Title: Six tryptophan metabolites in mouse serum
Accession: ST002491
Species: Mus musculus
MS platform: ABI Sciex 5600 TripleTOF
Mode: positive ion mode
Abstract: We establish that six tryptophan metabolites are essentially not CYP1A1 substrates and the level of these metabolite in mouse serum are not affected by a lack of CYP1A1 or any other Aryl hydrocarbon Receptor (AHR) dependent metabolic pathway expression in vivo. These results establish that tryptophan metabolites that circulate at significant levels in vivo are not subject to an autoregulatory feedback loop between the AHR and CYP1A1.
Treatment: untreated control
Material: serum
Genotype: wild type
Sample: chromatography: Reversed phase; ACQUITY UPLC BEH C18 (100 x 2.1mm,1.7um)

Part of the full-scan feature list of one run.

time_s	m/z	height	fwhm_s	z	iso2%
941	78.9989	3.5e2	17	-	-
943	389.3015	9.8e2	14	-	-
943	329.2420	8.5e2	10	-	-
943	352.2350	7.1e2	12	-	-
943	512.3453	7.0e2	14	-	-
943	489.3057	6.8e2	12	-	-
943	410.2779	6.3e2	19	-	-
943	542.3187	6.3e2	12	-	-
943	398.2314	5.9e2	12	-	-
943	579.4256	5.2e2	10	-	-
943	236.1643	4.9e2	12	-	-
943	184.9858	4.7e2	12	-	-
943	383.3256	4.3e2	12	-	-
943	223.9888	4.2e2	19	-	-
946	716.4492	1.5e3	10	-	-
946	397.2281	1.3e3	17	-	-
946	341.2671	1.3e3	10	-	-
946	421.2522	1.1e3	19	-	-
946	397.1846	9.2e2	19	-	-
946	663.4872	8.4e2	10	-	-
946	299.2946	8.2e2	17	-	-
946	600.4691	7.1e2	10	-	-
946	384.2220	7.0e2	12	-	-
946	428.2467	6.0e2	12	-	-
946	611.4023	5.9e2	12	-	-
946	500.3812	5.6e2	12	-	-
946	641.4478	5.6e2	10	-	-
946	243.1208	4.9e2	19	-	-
946	140.0685	4.8e2	14	-	-
946	438.2579	4.8e2	19	-	-
946	184.0578	4.2e2	14	-	-
946	543.3946	4.1e2	10	-	-
948	512.4160	1.3e3	14	-	-
948	556.4427	1.2e3	10	-	-
948	595.3727	1.1e3	14	-	-
948	574.3827	1.1e3	10	-	-
948	301.1622	1.0e3	17	-	-
948	462.2535	8.5e2	21	-	-
948	639.3970	8.5e2	10	-	-
948	431.2615	7.6e2	12	-	-
948	596.3718	7.2e2	10	-	-
948	617.8850	6.9e2	10	-	-
948	440.2850	3.7e2	12	-	-
948	243.8846	3.4e2	12	-	-
948	136.1112	2.8e2	17	-	-
950	380.3377	1.5e3	10	-	-
950	363.3114	9.6e2	10	-	-
955	481.3401	7.0e2	19	-	-
958	425.3107	1.7e3	14	-	-
958	341.3074	1.4e3	7	-	-
958	570.3450	1.3e3	12	-	-
960	314.0313	1.5e3	12	-	-
960	533.3381	1.4e3	12	-	-
962	289.1506	1.7e3	19	-	-
962	285.2838	1.4e3	14	-	-
962	563.3786	1.3e3	21	-	-
962	110.0080	3.1e2	21	-	-
965	329.1936	1.6e3	140	-	-
965	601.2785	1.5e3	19	-	-
965	104.1077	1.5e3	14	-	-
965	354.2496	8.2e2	36	-	-
965	99.9686	4.4e2	147	-	-
967	597.3795	1.3e3	17	-	-
967	329.1557	1.2e3	7	-	-
967	908.5555	1.2e3	10	-	-
967	143.9586	1.2e3	114	-	-
967	341.3038	8.7e2	21	-	-
967	327.1770	7.9e2	12	-	-
967	272.1552	7.8e2	14	-	-
967	137.9642	7.1e2	12	-	-
967	380.2565	6.3e2	10	-	-
967	97.9998	5.4e2	59	-	-
969	480.3839	1.2e3	10	-	-
969	423.2567	8.0e2	10	-	-
969	141.9584	3.4e2	36	-	-
972	341.2667	1.2e3	10	-	-
972	406.2524	8.6e2	19	-	-
972	363.3107	7.6e2	12	-	-
972	662.4377	7.0e2	10	-	-
972	459.2607	5.0e2	19	-	-
974	357.1510	9.5e2	10	-	-
974	503.3191	7.1e2	14	-	-
974	492.4182	5.3e2	12	-	-
974	561.3687	4.9e2	10	-	-
974	651.4409	4.7e2	14	-	-
974	319.2256	4.1e2	14	-	-
974	429.2485	2.9e2	17	-	-
977	347.1962	1.6e3	14	-	-
977	383.3312	1.2e3	10	-	-
977	480.2094	1.0e3	12	-	-
977	304.6553	9.0e2	10	-	-
977	348.2015	8.6e2	14	-	-
977	305.1591	7.5e2	17	-	-
977	532.3742	6.9e2	12	-	-
977	302.1630	5.8e2	14	-	-
977	542.3245	4.9e2	29	-	-
977	496.4208	4.0e2	38	-	-
979	569.3865	1.3e3	50	-	-
979	352.3208	1.2e3	12	-	-
979	476.3052	7.6e2	52	-	-
